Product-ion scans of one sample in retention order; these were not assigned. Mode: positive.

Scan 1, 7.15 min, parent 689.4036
161.0329 (6) 161.0701 (6) 233.1325 (8) 249.1266 (7) 269.1360 (6) 313.1301 (27) 314.1367 (7) 325.1373 (12) 325.1952 (6) 327.1407 (10) 329.1660 (8) 331.1374 (7) 339.1813 (25) 340.1973 (6) 341.1945 (20) 342.2011 (8) 343.1787 (6) 353.1670 (9) 355.1779 (45) 356.1779 (12) 357.1578 (7) 357.1940 (52) 369.1622 (6) 371.1779 (25) 371.2108 (12) 371.2447 (7) 372.1806 (11) 372.2491 (6) 373.1898 (31) 374.1950 (10) 375.2101 (6) 389.1791 (10) 593.3597 (6) 686.3915 (10) 687.3931 (65) 689.4003 (100)

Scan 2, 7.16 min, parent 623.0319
289.9286 (6) 331.9414 (8) 351.9510 (7) 353.9470 (4) 393.9637 (17) 413.9695 (11) 415.9662 (12) 455.9816 (14) 457.9804 (4) 475.9906 (16) 477.9854 (29) 478.9808 (4) 540.0035 (70) 541.0069 (8) 558.0138 (22) 623.0313 (100)

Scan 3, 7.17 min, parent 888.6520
104.0760 (45) 133.0727 (4) 184.0552 (15) 226.9362 (4) 280.2581 (3) 285.0906 (3) 368.0395 (3) 436.3427 (3) 464.3443 (4) 482.3597 (35) 483.3594 (15) 484.3601 (3) 492.3700 (4) 502.4863 (3) 510.3894 (38) 511.3892 (3) 518.4963 (3) 520.5026 (6) 521.5156 (3) 544.3148 (4) 545.3265 (4) 572.3651 (4) 587.5532 (4) 870.6492 (11) 871.6445 (7) 872.6550 (3) 888.6517 (100)

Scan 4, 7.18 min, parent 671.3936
175.0919 (7) 177.0671 (7) 186.0447 (6) 187.0505 (11) 202.0409 (9) 203.0839 (6) 245.0962 (7) 255.1150 (6) 286.1035 (7) 299.1963 (7) 323.1837 (19) 324.1852 (7) 325.2004 (6) 328.1494 (6) 337.1638 (10) 338.1775 (17) 339.1830 (47) 340.1895 (11) 341.1956 (8) 353.2044 (21) 353.2586 (5) 354.1672 (20) 354.2014 (10) 355.1804 (54) 356.1821 (19) 357.1939 (9) 358.2203 (6) 361.1943 (6) 371.1749 (13) 371.2059 (10) 373.1909 (12) 469.2535 (6) 653.3809 (7) 655.3976 (7) 669.3800 (35) 671.3926 (100)

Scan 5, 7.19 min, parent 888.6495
104.0759 (37) 105.0796 (3) 184.0515 (21) 264.2615 (3) 339.1799 (3) 350.0330 (4) 405.2684 (4) 464.3474 (6) 466.5243 (3) 482.3548 (39) 483.3591 (7) 502.4943 (3) 510.3894 (34) 511.3826 (9) 520.5090 (6) 544.3050 (5) 545.3106 (4) 572.3507 (6) 870.6321 (8) 871.6540 (5) 885.5239 (4) 886.6407 (3) 888.6497 (100)

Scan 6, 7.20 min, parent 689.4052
149.0705 (4) 200.9317 (5) 221.0596 (5) 226.9360 (4) 249.1319 (20) 250.1369 (4) 271.1147 (11) 283.1105 (4) 285.0146 (4) 296.8859 (3) 299.1896 (7) 311.1498 (4) 313.1667 (9) 339.1835 (19) 341.1981 (11) 343.1797 (6) 347.1797 (5) 354.1648 (4) 355.1765 (37) 356.1881 (14) 357.1583 (14) 357.1927 (15) 359.1724 (3) 369.2428 (4) 371.1741 (14) 371.2073 (7) 372.1815 (9) 373.1902 (22) 389.1871 (9) 389.2236 (4) 416.7840 (3) 644.3956 (4) 686.3639 (6) 686.4164 (11) 687.4191 (100) 689.4062 (48)

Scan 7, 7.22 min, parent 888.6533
104.0765 (39) 184.0518 (27) 264.9072 (2) 267.1074 (2) 350.0253 (2) 400.1677 (2) 408.8591 (2) 433.3060 (2) 482.3547 (21) 483.3565 (10) 484.3651 (5) 492.3800 (4) 500.4797 (2) 503.4981 (3) 510.3870 (21) 511.3890 (7) 518.5003 (3) 520.5074 (9) 521.5208 (3) 544.3129 (7) 545.3192 (3) 570.2923 (3) 676.3695 (2) 870.6359 (7) 871.6229 (4) 872.6636 (6) 888.6523 (100)

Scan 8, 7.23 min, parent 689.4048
184.0478 (4) 188.0213 (7) 199.0634 (4) 227.0849 (5) 249.1303 (13) 271.1150 (11) 299.1473 (5) 299.1860 (5) 313.1682 (4) 325.1308 (9) 329.1317 (6) 329.1638 (7) 337.1635 (5) 339.1789 (18) 340.1939 (5) 341.1970 (10) 343.2042 (6) 354.1600 (6) 355.1762 (33) 356.1884 (7) 357.1642 (13) 357.1914 (16) 357.2502 (4) 369.1610 (4) 371.1746 (30) 372.1825 (8) 373.1903 (38) 374.1876 (13) 377.1843 (4) 391.2023 (5) 655.4094 (6) 671.3840 (5) 686.3750 (14) 686.4180 (13) 687.4194 (100) 689.4069 (74)

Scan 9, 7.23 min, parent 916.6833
104.0754 (28) 184.0484 (15) 492.3714 (5) 510.3892 (62) 511.3936 (23) 512.4009 (4) 530.5305 (4) 546.5252 (6) 548.5335 (12) 550.5555 (8) 587.5536 (5) 590.3596 (6) 854.5768 (6) 898.6508 (5) 898.6867 (6) 899.6946 (4) 916.6867 (100)

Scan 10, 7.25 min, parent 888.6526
104.0765 (51) 184.0513 (23) 265.2587 (2) 297.1278 (2) 339.1758 (3) 355.1783 (2) 368.0377 (5) 375.2912 (2) 388.2216 (2) 482.3584 (25) 483.3615 (7) 484.3745 (2) 492.3781 (6) 501.7623 (2) 510.3891 (25) 511.3925 (9) 519.4871 (4) 520.5002 (8) 544.3107 (2) 587.5465 (2) 588.5540 (3) 870.6421 (8) 871.6251 (5) 888.6517 (100)

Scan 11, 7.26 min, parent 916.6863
104.0760 (35) 135.0870 (6) 140.0430 (6) 158.9386 (6) 184.0530 (17) 483.2657 (5) 492.3843 (9) 510.3889 (57) 511.3902 (29) 548.5323 (24) 549.5457 (7) 572.3466 (14) 898.6688 (10) 899.6892 (8) 914.6667 (5) 916.6844 (100)

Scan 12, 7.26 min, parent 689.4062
161.0706 (9) 162.0752 (6) 188.0220 (13) 216.0960 (6) 249.1293 (15) 271.1128 (9) 299.1630 (6) 311.1540 (6) 313.1625 (6) 317.1840 (5) 325.1344 (6) 325.1748 (6) 338.1683 (8) 339.1828 (12) 340.1839 (6) 341.1989 (17) 354.1663 (6) 355.1764 (44) 356.1803 (16) 357.1909 (23) 358.1979 (7) 359.2086 (16) 361.1900 (5) 369.1564 (9) 370.1988 (6) 371.1722 (24) 371.2114 (13) 372.1769 (8) 373.1893 (39) 374.1949 (6) 641.3699 (5) 670.4283 (7) 672.3928 (7) 686.4059 (10) 687.4160 (100) 689.4056 (73)

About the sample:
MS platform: maXis
Study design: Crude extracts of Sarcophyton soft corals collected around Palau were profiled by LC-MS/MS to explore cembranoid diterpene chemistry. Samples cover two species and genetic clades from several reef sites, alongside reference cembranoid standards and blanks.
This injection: material: cembrane diterpene reference compounds; method: C18 reverse phase, ESI positive, maXis; extract: dichloromethane-methanol (1:1); run type: standard
Title: Sarcophyton coral samples from Palau
MassIVE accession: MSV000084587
